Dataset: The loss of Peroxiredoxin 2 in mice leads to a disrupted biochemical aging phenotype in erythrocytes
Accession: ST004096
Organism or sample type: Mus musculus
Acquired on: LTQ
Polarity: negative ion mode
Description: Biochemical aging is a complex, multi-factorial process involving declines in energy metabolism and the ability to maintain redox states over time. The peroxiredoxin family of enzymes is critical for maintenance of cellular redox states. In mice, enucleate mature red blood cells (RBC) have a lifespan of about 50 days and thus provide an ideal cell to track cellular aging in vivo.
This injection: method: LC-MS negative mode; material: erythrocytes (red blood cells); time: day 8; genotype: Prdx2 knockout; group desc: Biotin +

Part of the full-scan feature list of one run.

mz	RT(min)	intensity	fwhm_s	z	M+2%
603.0	2.46	9.5e2	3	1	-
279.2	2.47	4.4e3	3	-	-
274.8	2.47	1.1e3	2	-	-
417.3	2.48	1.5e3	4	-	-
233.1	2.48	1.5e3	20	-	-
373.0	2.49	1.5e3	8	-	-
272.2	2.49	2.3e3	2	-	-
540.2	2.49	9.9e2	4	-	-
126.2	2.50	9.0e3	2	-	-
144.3	2.50	3.9e3	10	-	-
315.4	2.50	1.5e3	4	-	-
286.4	2.51	1.7e3	2	-	-
427.3	2.53	6.6e3	2	-	-
328.3	2.53	1.3e3	8	-	-
266.5	2.53	1.2e3	8	-	-
216.0	2.53	1.1e3	4	-	-
214.2	2.54	5.1e3	7	-	-
148.2	2.54	3.6e3	4	-	-
363.3	2.54	1.5e3	5	-	-
280.6	2.54	1.4e3	3	-	-
378.6	2.54	1.0e3	5	-	-
285.3	2.54	1.0e3	17	-	-
617.5	2.54	9.9e2	3	-	-
246.3	2.55	2.2e3	10	-	-
338.1	2.55	1.1e3	5	-	-
258.7	2.56	9.4e2	6	-	-
332.8	2.56	1.3e3	4	-	-
264.3	2.56	1.1e3	8	-	-
312.5	2.57	1.8e3	13	-	-
333.6	2.58	2.1e3	11	-	-
217.0	2.58	1.4e3	15	-	-
293.2	2.59	1.1e3	7	-	-
351.1	2.59	1.1e3	5	-	-
558.1	2.59	1.4e3	2	-	-
357.0	2.60	1.3e3	4	-	-
379.8	2.60	9.5e2	6	-	-
244.2	2.62	1.4e3	7	-	-
240.0	2.62	1.6e3	3	-	-
250.2	2.62	1.5e3	6	-	-
523.9	2.62	1.1e3	2	-	-
